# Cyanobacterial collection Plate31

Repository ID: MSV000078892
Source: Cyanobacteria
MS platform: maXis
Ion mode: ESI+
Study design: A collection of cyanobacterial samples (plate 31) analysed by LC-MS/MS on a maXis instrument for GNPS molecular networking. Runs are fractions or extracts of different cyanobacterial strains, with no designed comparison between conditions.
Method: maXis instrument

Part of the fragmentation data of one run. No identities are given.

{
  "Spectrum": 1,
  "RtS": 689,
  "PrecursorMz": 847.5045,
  "peak_mz": [559.413, 619.444, 620.444, 587.412, 560.414, 567.434, 845.846, 844.770, 480.677, 506.446, 588.407, 844.823, 637.459, 525.471, 246.828, 520.372, 321.036, 524.466],
  "RelativeIntensity": [1000, 866, 866, 780, 535, 373, 338, 299, 290, 287, 274, 252, 233, 217, 210, 204, 188, 188]
}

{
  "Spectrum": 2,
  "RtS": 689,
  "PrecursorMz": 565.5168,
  "peak_mz": [227.009, 363.017, 159.005, 563.624, 562.624, 431.015, 295.005, 562.726, 563.537, 135.160, 247.216, 142.990, 376.320, 107.998, 311.310, 391.380, 434.910, 435.338],
  "RelativeIntensity": [1000, 921, 897, 889, 825, 786, 762, 674, 603, 508, 437, 413, 405, 389, 389, 389, 389, 381]
}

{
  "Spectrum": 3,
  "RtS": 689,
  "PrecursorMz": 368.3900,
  "peak_mz": [158.198, 349.713, 278.140, 243.068, 128.167, 224.856, 128.104, 200.243, 142.156, 265.269, 284.355, 350.220, 366.882, 172.209, 327.315, 335.282, 325.276],
  "RelativeIntensity": [1000, 982, 964, 927, 873, 873, 836, 836, 746, 746, 746, 709, 709, 691, 691, 655, 636]
}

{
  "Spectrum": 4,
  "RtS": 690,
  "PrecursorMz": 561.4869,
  "peak_mz": [559.525, 559.377, 559.460, 495.121, 226.986, 406.000, 158.955, 203.910, 401.421, 326.326, 495.416, 279.226, 394.216, 174.935, 243.939, 304.843, 226.949, 272.253],
  "RelativeIntensity": [1000, 990, 970, 554, 544, 525, 505, 505, 505, 485, 475, 465, 465, 455, 416, 416, 406, 406]
}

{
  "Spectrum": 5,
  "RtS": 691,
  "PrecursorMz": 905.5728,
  "peak_mz": [903.555, 520.243, 606.278, 226.951, 901.577, 519.238, 521.248, 905.563, 902.575, 461.224, 635.272, 460.226, 533.248, 548.277, 515.237, 607.288, 493.249, 492.250],
  "RelativeIntensity": [1000, 422, 395, 294, 263, 230, 224, 224, 192, 180, 166, 165, 161, 161, 158, 155, 152, 151]
}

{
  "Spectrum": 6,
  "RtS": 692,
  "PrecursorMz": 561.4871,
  "peak_mz": [559.605, 559.644, 559.529, 558.685, 493.538, 559.516, 420.720, 279.187, 341.245, 419.353, 447.533, 109.095, 474.176, 494.315, 264.920, 237.198, 124.141, 497.871],
  "RelativeIntensity": [1000, 1000, 642, 530, 503, 444, 324, 298, 291, 285, 285, 278, 278, 278, 271, 265, 258, 258]
}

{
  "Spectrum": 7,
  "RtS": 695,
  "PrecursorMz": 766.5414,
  "peak_mz": [763.901, 764.902, 488.555, 489.552, 159.044, 509.533, 227.065, 466.561, 343.402, 431.131, 635.154, 273.324, 190.236, 208.234, 184.982, 699.815, 273.268, 509.602],
  "RelativeIntensity": [1000, 768, 343, 269, 262, 185, 181, 181, 133, 129, 122, 117, 115, 115, 113, 111, 108, 108]
}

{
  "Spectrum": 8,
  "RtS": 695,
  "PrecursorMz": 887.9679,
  "peak_mz": [494.813, 495.817, 886.000, 750.895, 749.893, 582.620, 507.539, 609.575, 751.906, 718.760, 785.837, 534.532, 885.912, 581.585, 496.814],
  "RelativeIntensity": [1000, 369, 190, 69, 62, 56, 53, 51, 50, 48, 43, 42, 42, 42, 41]
}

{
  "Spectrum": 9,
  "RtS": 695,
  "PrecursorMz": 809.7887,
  "peak_mz": [807.942, 273.308, 413.487, 797.930, 805.950, 414.448, 610.238, 806.950, 180.210, 416.374, 368.341, 403.437, 807.014, 173.200, 506.586, 638.761, 295.098, 354.048],
  "RelativeIntensity": [1000, 737, 707, 677, 626, 586, 586, 565, 556, 535, 525, 495, 485, 475, 475, 475, 465, 465]
}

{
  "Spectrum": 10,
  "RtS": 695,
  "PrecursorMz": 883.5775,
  "peak_mz": [494.812, 495.818, 750.895, 581.596, 495.859, 749.888, 882.055, 591.602, 582.601, 853.962, 846.385, 593.572, 91.023, 385.465, 287.309, 462.804, 377.753, 594.558],
  "RelativeIntensity": [1000, 305, 289, 179, 160, 152, 115, 114, 107, 100, 99, 97, 95, 92, 90, 87, 85, 85]
}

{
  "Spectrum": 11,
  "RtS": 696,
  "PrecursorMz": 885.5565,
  "peak_mz": [494.813, 495.822, 749.889, 581.593, 609.583, 508.541, 595.625, 884.022, 579.586, 750.885, 883.040, 536.550, 582.609, 854.982, 594.560, 363.111, 717.785, 883.019],
  "RelativeIntensity": [1000, 394, 314, 203, 197, 183, 165, 162, 158, 156, 153, 149, 140, 135, 133, 131, 126, 126]
}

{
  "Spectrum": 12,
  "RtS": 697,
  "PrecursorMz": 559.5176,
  "peak_mz": [557.709, 135.123, 544.679, 305.355, 557.770, 359.073, 477.035, 363.117, 338.680, 557.675, 217.020, 546.846, 108.027, 273.317, 510.697, 523.253, 557.824],
  "RelativeIntensity": [1000, 553, 486, 448, 438, 428, 419, 391, 381, 381, 371, 371, 352, 333, 333, 333, 229]
}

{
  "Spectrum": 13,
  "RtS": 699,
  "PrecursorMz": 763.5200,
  "peak_mz": [488.558, 506.579, 581.610, 761.004, 481.543, 625.772, 761.928, 537.554, 760.914, 745.887, 241.280, 437.520, 534.633, 131.157, 437.366, 719.836, 761.884, 149.073],
  "RelativeIntensity": [1000, 824, 745, 605, 570, 526, 518, 509, 500, 465, 456, 456, 456, 438, 438, 438, 438, 430]
}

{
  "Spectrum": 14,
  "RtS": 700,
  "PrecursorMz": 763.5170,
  "peak_mz": [761.753, 363.027, 581.449, 226.998, 745.694, 761.671, 153.094, 494.686, 582.484, 246.228, 161.178, 213.136, 327.247, 431.036, 716.074, 538.454, 492.173, 159.107],
  "RelativeIntensity": [1000, 721, 663, 644, 644, 634, 605, 596, 596, 577, 529, 529, 519, 510, 510, 500, 481, 471]
}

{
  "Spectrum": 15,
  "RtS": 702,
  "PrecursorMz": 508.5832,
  "peak_mz": [508.580, 257.271, 284.294, 270.314, 506.329, 256.260, 371.170, 102.100, 506.574, 256.102, 438.184, 178.125, 506.132, 256.297, 469.434, 241.274, 232.065, 341.191],
  "RelativeIntensity": [1000, 62, 58, 50, 48, 36, 32, 32, 28, 27, 27, 26, 26, 25, 24, 23, 23, 22]
}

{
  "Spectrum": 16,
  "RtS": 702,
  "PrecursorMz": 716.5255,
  "peak_mz": [716.522, 488.315, 489.313, 256.174, 239.143, 257.175, 466.340, 713.643, 714.558, 123.077, 179.140, 146.113, 445.908, 152.111, 713.053, 335.221, 534.198, 105.069],
  "RelativeIntensity": [1000, 377, 324, 214, 195, 144, 118, 113, 100, 94, 92, 89, 87, 82, 82, 79, 79, 77]
}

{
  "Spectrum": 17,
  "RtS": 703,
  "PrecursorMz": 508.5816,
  "peak_mz": [506.448, 439.261, 173.939, 246.029, 406.814, 503.748, 228.772, 505.530, 497.891, 341.206, 412.944, 378.805, 182.933, 290.193, 492.660, 123.072, 192.110, 354.440],
  "RelativeIntensity": [1000, 451, 401, 401, 387, 380, 366, 366, 359, 345, 345, 338, 331, 331, 331, 324, 324, 324]
}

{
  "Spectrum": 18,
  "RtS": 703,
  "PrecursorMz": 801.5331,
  "peak_mz": [227.009, 799.787, 363.019, 506.450, 798.778, 633.718, 569.041, 244.010, 414.381, 566.475, 799.749, 198.182, 369.079, 176.174, 431.366, 433.498, 669.371, 757.710],
  "RelativeIntensity": [1000, 819, 753, 608, 558, 507, 442, 420, 391, 384, 384, 377, 362, 355, 355, 355, 355, 355]
}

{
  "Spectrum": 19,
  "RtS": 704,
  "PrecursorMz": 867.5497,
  "peak_mz": [593.428, 592.414, 533.389, 594.409, 581.457, 534.388, 582.461, 227.012, 580.445, 851.758, 564.369, 411.452, 865.765, 865.723, 373.309, 409.245, 432.333, 601.600],
  "RelativeIntensity": [1000, 738, 378, 358, 294, 264, 230, 189, 185, 170, 137, 133, 131, 129, 122, 122, 120, 120]
}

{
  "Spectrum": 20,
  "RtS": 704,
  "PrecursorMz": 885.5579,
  "peak_mz": [613.613, 595.623, 418.427, 614.614, 884.017, 494.817, 596.598, 400.409, 419.427, 227.064, 552.548, 554.572, 553.553, 593.573, 243.044, 597.688, 615.621, 533.529],
  "RelativeIntensity": [1000, 280, 256, 250, 197, 163, 146, 119, 112, 104, 88, 85, 83, 82, 80, 80, 78, 74]
}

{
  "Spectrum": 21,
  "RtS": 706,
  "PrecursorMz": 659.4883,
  "peak_mz": [495.387, 657.668, 439.309, 183.036, 167.187, 435.441, 657.553, 431.336, 400.310, 528.483, 406.358, 457.959, 375.139, 405.339, 415.411, 200.219, 407.419, 549.615],
  "RelativeIntensity": [1000, 738, 496, 411, 383, 362, 347, 340, 333, 333, 319, 319, 312, 312, 312, 305, 305, 305]
}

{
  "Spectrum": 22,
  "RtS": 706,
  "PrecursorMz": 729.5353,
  "peak_mz": [685.610, 686.613, 687.619, 688.610],
  "RelativeIntensity": [1000, 772, 265, 59]
}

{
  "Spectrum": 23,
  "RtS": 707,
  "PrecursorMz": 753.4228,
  "peak_mz": [685.433, 686.432, 496.288, 751.511, 709.370, 710.381, 712.384, 711.379, 653.301, 687.441, 750.519, 749.518, 753.430, 658.561, 501.359, 682.449, 243.945, 261.145],
  "RelativeIntensity": [1000, 436, 154, 137, 129, 122, 121, 115, 112, 108, 107, 87, 84, 83, 73, 70, 65, 62]
}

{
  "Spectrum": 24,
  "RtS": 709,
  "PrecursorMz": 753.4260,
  "peak_mz": [685.435, 686.437, 711.375, 687.451, 228.961, 751.518, 709.389, 683.429, 710.377, 215.133, 750.500, 279.879, 749.441, 682.434, 692.680, 135.013, 226.085, 626.997],
  "RelativeIntensity": [1000, 562, 160, 137, 133, 129, 118, 97, 93, 90, 90, 89, 89, 86, 80, 77, 77, 72]
}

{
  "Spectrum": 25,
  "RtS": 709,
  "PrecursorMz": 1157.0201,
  "peak_mz": [494.564, 495.569, 226.951, 685.447, 1157.011, 430.919, 496.573, 498.897],
  "RelativeIntensity": [1000, 408, 127, 122, 107, 88, 82, 54]
}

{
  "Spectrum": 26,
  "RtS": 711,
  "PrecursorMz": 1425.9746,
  "peak_mz": [763.519, 764.523, 765.532, 766.540, 771.493, 559.120, 728.905, 679.754, 763.334, 646.854, 771.562, 762.540, 555.906, 226.958, 362.918, 562.462, 703.716, 736.673],
  "RelativeIntensity": [1000, 603, 324, 89, 74, 55, 55, 53, 53, 52, 51, 49, 48, 47, 46, 46, 46, 46]
}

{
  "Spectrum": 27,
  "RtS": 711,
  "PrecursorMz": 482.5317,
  "peak_mz": [482.531, 480.550, 254.285, 371.173, 464.521, 286.311, 285.351, 441.311, 478.887, 448.409, 465.509, 226.951, 228.095, 232.247, 255.075, 155.959, 200.161, 416.972],
  "RelativeIntensity": [1000, 581, 155, 105, 78, 73, 66, 61, 61, 59, 56, 55, 55, 55, 55, 54, 54, 52]
}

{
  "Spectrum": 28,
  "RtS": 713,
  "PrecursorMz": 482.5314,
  "peak_mz": [480.674, 207.083, 184.169, 371.284, 285.094, 227.027, 349.327, 361.908, 75.984, 216.078, 480.461, 142.977, 480.125, 47.913, 445.132, 309.823, 357.725, 479.450],
  "RelativeIntensity": [1000, 99, 92, 92, 85, 82, 82, 82, 76, 76, 76, 75, 73, 71, 71, 70, 70, 68]
}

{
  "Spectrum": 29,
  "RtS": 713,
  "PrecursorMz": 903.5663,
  "peak_mz": [661.471, 662.471, 227.011, 575.411, 900.804, 901.812, 593.431, 515.373, 516.388, 576.411, 459.332, 431.030, 899.808, 519.377, 703.039, 547.254, 473.359, 625.442],
  "RelativeIntensity": [1000, 739, 666, 589, 425, 375, 372, 358, 352, 325, 299, 293, 267, 240, 229, 191, 188, 182]
}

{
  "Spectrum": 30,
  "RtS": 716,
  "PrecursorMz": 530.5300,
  "peak_mz": [227.068, 159.047, 108.023, 528.827, 528.114, 277.227, 213.246, 466.120, 522.202, 228.065, 475.346, 527.497, 165.136, 178.214, 414.503, 471.495, 243.295, 270.198],
  "RelativeIntensity": [1000, 388, 359, 341, 318, 294, 288, 288, 282, 276, 253, 247, 241, 241, 235, 235, 229, 229]
}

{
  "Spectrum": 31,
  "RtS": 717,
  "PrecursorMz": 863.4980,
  "peak_mz": [566.581, 635.618, 653.634, 654.637, 567.588, 549.564, 861.916, 636.620, 568.587, 581.613, 860.096, 593.575, 860.009, 227.069, 609.624, 638.621, 565.560, 842.004],
  "RelativeIntensity": [1000, 561, 491, 393, 347, 317, 275, 256, 221, 200, 137, 136, 134, 132, 128, 124, 122, 120]
}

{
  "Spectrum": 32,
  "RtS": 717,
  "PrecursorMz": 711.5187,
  "peak_mz": [709.851, 608.710, 488.583, 709.907, 709.990, 708.808, 709.301, 202.804, 377.462, 175.023, 229.242, 440.430, 495.513, 663.793, 362.424, 378.379, 604.767, 607.262],
  "RelativeIntensity": [1000, 986, 894, 894, 760, 733, 733, 707, 693, 680, 613, 613, 613, 600, 587, 587, 587, 587]
}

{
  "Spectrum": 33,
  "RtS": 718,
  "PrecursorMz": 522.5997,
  "peak_mz": [464.765, 520.838, 506.592, 227.073, 138.135, 517.461, 156.176, 385.188, 410.188, 185.019, 444.359, 518.607, 405.969, 252.999, 248.300, 351.771, 286.816, 71.890],
  "RelativeIntensity": [1000, 905, 504, 436, 429, 388, 374, 347, 340, 333, 333, 333, 327, 320, 313, 313, 306, 299]
}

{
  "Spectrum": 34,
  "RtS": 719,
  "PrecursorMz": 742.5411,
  "peak_mz": [488.564, 489.567, 239.260, 407.161, 740.931, 334.293, 389.282, 739.991, 253.722, 257.317, 86.061, 328.231, 636.628, 517.522, 227.074, 349.375, 491.579, 375.907],
  "RelativeIntensity": [1000, 222, 177, 118, 97, 89, 89, 87, 85, 85, 82, 82, 82, 80, 79, 79, 79, 77]
}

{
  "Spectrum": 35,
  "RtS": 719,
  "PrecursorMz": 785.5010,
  "peak_mz": [581.608, 580.604, 582.615, 563.591, 537.570, 583.619, 227.068, 122.159, 564.591, 686.786, 382.433, 538.570, 687.780, 584.166, 685.787, 159.049, 635.192, 507.532],
  "RelativeIntensity": [1000, 681, 599, 385, 314, 240, 190, 147, 131, 120, 114, 114, 106, 105, 103, 93, 93, 91]
}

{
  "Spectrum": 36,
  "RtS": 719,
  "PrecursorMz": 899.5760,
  "peak_mz": [627.641, 575.563, 661.642, 432.451, 628.638, 515.510, 662.634, 576.559, 609.615, 898.049, 623.602, 897.036, 547.535, 519.508, 516.513, 660.643, 593.582, 521.549],
  "RelativeIntensity": [1000, 838, 768, 367, 344, 317, 248, 231, 217, 168, 162, 153, 146, 142, 137, 133, 131, 128]
}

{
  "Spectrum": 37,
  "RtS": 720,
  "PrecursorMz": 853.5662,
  "peak_mz": [581.604, 580.597, 582.612, 583.609, 227.067, 508.540],
  "RelativeIntensity": [1000, 354, 292, 83, 70, 43]
}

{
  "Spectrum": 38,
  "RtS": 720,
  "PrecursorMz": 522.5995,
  "peak_mz": [520.849, 464.764, 465.756, 227.063, 506.574, 272.171, 244.062, 478.186, 386.459, 510.024, 349.356, 389.038, 463.148, 520.553, 174.876, 502.352, 507.745, 366.728],
  "RelativeIntensity": [1000, 741, 694, 635, 600, 576, 553, 553, 541, 541, 529, 517, 517, 517, 506, 494, 494, 482]
}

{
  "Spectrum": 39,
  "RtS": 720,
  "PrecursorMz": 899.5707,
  "peak_mz": [627.632, 628.634, 661.632, 432.447, 629.650, 609.609, 575.552, 433.444, 898.041, 515.500, 227.066, 662.633, 576.555, 610.616, 354.323, 593.566, 414.428, 880.018],
  "RelativeIntensity": [1000, 599, 510, 460, 207, 179, 171, 147, 139, 127, 123, 103, 97, 95, 93, 89, 84, 83]
}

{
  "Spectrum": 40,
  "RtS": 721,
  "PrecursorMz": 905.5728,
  "peak_mz": [904.020, 661.636, 575.555, 662.633, 227.067, 515.501, 902.023, 576.564, 629.619, 547.552, 520.515, 593.571, 628.644, 611.614, 660.616, 630.641, 663.643, 629.652],
  "RelativeIntensity": [1000, 772, 589, 466, 463, 399, 255, 243, 241, 218, 201, 178, 167, 154, 154, 148, 142, 139]
}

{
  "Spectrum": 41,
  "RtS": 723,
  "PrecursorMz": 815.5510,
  "peak_mz": [227.070, 535.543, 787.941, 798.955, 567.590, 797.945, 523.530, 494.816, 549.583, 494.515, 771.897, 751.913, 772.910, 258.247, 235.238, 813.964, 448.156, 813.923],
  "RelativeIntensity": [1000, 586, 524, 524, 457, 452, 419, 386, 367, 357, 319, 295, 295, 286, 276, 271, 267, 267]
}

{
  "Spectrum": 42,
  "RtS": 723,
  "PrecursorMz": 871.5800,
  "peak_mz": [593.576, 227.069, 592.584, 533.529, 594.570, 534.518, 594.577, 867.950, 868.071, 868.976, 559.553, 494.824, 595.574, 459.454, 581.630, 363.107, 489.562, 601.740],
  "RelativeIntensity": [1000, 731, 643, 559, 444, 357, 256, 242, 242, 242, 236, 232, 229, 226, 226, 215, 212, 212]
}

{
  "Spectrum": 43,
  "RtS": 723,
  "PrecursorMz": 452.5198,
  "peak_mz": [227.068, 436.712, 343.206, 302.271, 450.708, 268.997, 273.327, 251.011, 219.040, 261.161],
  "RelativeIntensity": [1000, 1000, 909, 854, 818, 800, 764, 709, 636, 454]
}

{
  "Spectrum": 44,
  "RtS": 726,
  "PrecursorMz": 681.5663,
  "peak_mz": [495.524, 403.458, 430.434, 663.789, 679.901, 162.213, 185.233, 271.304, 227.074, 363.111, 496.830, 621.052, 628.995, 343.306, 470.175, 664.795, 295.094, 265.255],
  "RelativeIntensity": [1000, 970, 891, 753, 753, 584, 574, 535, 485, 465, 465, 465, 465, 456, 456, 456, 445, 436]
}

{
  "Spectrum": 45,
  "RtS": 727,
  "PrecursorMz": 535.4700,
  "peak_mz": [532.801, 506.592, 410.495, 299.230, 369.099, 295.100, 377.975, 516.760, 330.406, 533.720, 522.263, 363.127, 397.975, 532.761, 171.843, 329.405, 389.377, 502.385],
  "RelativeIntensity": [1000, 983, 880, 862, 862, 845, 828, 828, 811, 776, 759, 742, 724, 724, 690, 690, 690, 690]
}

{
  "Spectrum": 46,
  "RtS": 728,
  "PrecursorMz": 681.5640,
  "peak_mz": [430.427, 159.046, 403.455, 678.797, 608.703, 495.522, 664.773, 663.787, 617.497, 679.892, 679.817, 660.604, 641.697, 109.120, 267.293, 398.408, 346.353, 679.354],
  "RelativeIntensity": [1000, 770, 730, 684, 585, 572, 454, 427, 421, 362, 355, 342, 335, 329, 329, 322, 316, 303]
}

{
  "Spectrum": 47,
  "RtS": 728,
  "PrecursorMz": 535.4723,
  "peak_mz": [532.764, 532.818, 533.698, 159.050, 385.353, 329.390, 532.638, 193.199, 533.736, 197.145, 252.095, 324.871, 329.350, 530.952, 217.191, 255.024, 528.107, 130.056],
  "RelativeIntensity": [1000, 954, 886, 602, 602, 580, 580, 523, 523, 500, 500, 500, 477, 477, 466, 454, 443, 432]
}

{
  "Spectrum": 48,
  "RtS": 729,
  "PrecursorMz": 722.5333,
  "peak_mz": [685.785, 686.791, 506.580, 718.887, 363.108, 719.882, 507.590, 719.940, 613.516, 663.841, 584.196, 227.076, 388.030, 437.517, 516.167, 148.192, 373.426, 397.431],
  "RelativeIntensity": [1000, 329, 310, 178, 116, 92, 91, 85, 82, 82, 81, 77, 73, 71, 70, 66, 66, 66]
}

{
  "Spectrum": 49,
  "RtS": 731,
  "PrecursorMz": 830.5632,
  "peak_mz": [827.973, 828.981, 786.952, 811.965, 535.547, 547.601, 489.569, 244.051, 827.068, 311.304, 461.524, 491.567, 545.390, 696.513, 558.782, 227.171, 421.120, 545.637],
  "RelativeIntensity": [1000, 733, 256, 227, 219, 188, 179, 159, 156, 139, 139, 139, 139, 139, 136, 134, 134, 134]
}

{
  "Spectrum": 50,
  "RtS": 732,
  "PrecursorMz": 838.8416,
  "peak_mz": [227.069, 431.140, 703.212, 797.940, 567.181, 599.731, 382.430, 837.019, 159.049, 475.516, 537.212, 704.223, 93.866, 277.278, 635.186, 221.750, 312.099, 516.491],
  "RelativeIntensity": [1000, 382, 363, 281, 274, 242, 235, 235, 190, 177, 177, 170, 167, 160, 160, 154, 154, 154]
}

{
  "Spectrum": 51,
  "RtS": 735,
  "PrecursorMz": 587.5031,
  "peak_mz": [585.765, 584.747, 363.073, 538.885, 585.588, 205.189, 585.163, 545.104, 554.660, 584.671, 327.403, 371.432, 312.092, 584.791, 135.115, 136.179, 328.364, 246.000],
  "RelativeIntensity": [1000, 646, 496, 407, 398, 390, 390, 381, 372, 372, 363, 363, 354, 354, 345, 345, 345, 336]
}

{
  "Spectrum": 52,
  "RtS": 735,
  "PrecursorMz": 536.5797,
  "peak_mz": [534.108, 533.728, 386.800, 333.096, 482.440, 193.996, 240.264, 109.149, 179.177, 223.815, 526.941, 383.374, 534.623, 320.754, 497.257, 534.870, 227.067, 533.654],
  "RelativeIntensity": [1000, 790, 671, 553, 553, 500, 500, 487, 487, 487, 487, 474, 474, 460, 460, 421, 395, 395]
}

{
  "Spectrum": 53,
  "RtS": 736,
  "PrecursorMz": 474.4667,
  "peak_mz": [471.547, 184.984, 472.349, 253.211, 119.035, 339.367, 341.336, 425.073, 65.885, 472.665, 271.114, 472.737, 472.543],
  "RelativeIntensity": [1000, 646, 557, 532, 519, 494, 494, 494, 468, 456, 443, 405, 392]
}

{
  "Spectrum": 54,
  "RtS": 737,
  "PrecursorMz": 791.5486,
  "peak_mz": [789.916, 789.889, 788.994, 516.148, 789.997, 236.291, 584.165, 754.928, 124.152, 227.069, 319.398, 660.865, 343.348, 157.163, 182.045, 523.876, 781.789, 237.237],
  "RelativeIntensity": [1000, 910, 806, 486, 410, 396, 375, 361, 354, 354, 347, 347, 340, 333, 333, 333, 326, 319]
}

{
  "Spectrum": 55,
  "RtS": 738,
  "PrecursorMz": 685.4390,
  "peak_mz": [430.326, 432.322, 410.324, 497.405, 430.130, 264.751, 540.477, 409.410, 95.106, 683.888, 159.007, 219.267, 221.174, 389.387, 412.307, 670.638, 208.084, 681.802],
  "RelativeIntensity": [1000, 496, 368, 260, 255, 250, 250, 245, 236, 236, 231, 231, 231, 231, 227, 227, 222, 222]
}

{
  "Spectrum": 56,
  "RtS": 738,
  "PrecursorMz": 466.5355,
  "peak_mz": [446.241, 282.097, 373.054, 464.359, 335.876, 341.300, 379.033, 397.354, 216.980, 282.877, 187.169, 201.106, 244.009, 464.544, 463.516, 227.012],
  "RelativeIntensity": [1000, 817, 817, 719, 676, 606, 606, 606, 592, 563, 521, 521, 521, 507, 437, 366]
}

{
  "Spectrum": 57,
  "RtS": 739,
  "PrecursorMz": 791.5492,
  "peak_mz": [789.702, 773.734, 227.009, 789.814, 788.780, 516.041, 172.163, 748.714, 438.238, 535.406, 168.096, 774.748, 779.092, 129.067, 197.134, 513.402, 537.570, 721.607],
  "RelativeIntensity": [1000, 864, 707, 707, 497, 456, 435, 401, 395, 395, 388, 374, 354, 340, 340, 333, 320, 320]
}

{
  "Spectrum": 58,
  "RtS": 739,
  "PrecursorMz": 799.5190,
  "peak_mz": [595.479, 594.475, 596.486, 577.464, 227.011, 551.445, 578.469, 597.496, 507.414, 313.293, 795.759, 797.770, 797.712, 565.442, 273.265, 195.795, 755.675, 755.724],
  "RelativeIntensity": [1000, 427, 354, 210, 196, 193, 167, 154, 130, 118, 112, 107, 103, 102, 93, 91, 91, 90]
}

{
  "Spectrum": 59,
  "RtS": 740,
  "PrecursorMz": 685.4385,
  "peak_mz": [685.434, 681.549, 430.197, 221.122, 682.578, 683.456, 196.122, 449.903, 105.964, 397.230, 219.104, 467.528, 347.256, 498.879, 220.098, 226.958, 394.244, 433.221],
  "RelativeIntensity": [1000, 42, 39, 36, 35, 29, 29, 26, 25, 25, 24, 24, 24, 24, 23, 22, 22, 22]
}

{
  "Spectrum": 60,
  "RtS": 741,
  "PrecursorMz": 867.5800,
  "peak_mz": [867.577, 595.319, 593.273, 594.316, 226.949, 596.326, 592.263, 865.512, 533.247, 551.305, 636.262, 863.498, 865.565, 865.626, 362.929, 227.961, 653.287, 864.500],
  "RelativeIntensity": [1000, 530, 303, 300, 290, 280, 240, 168, 145, 141, 109, 106, 104, 104, 97, 86, 83, 83]
}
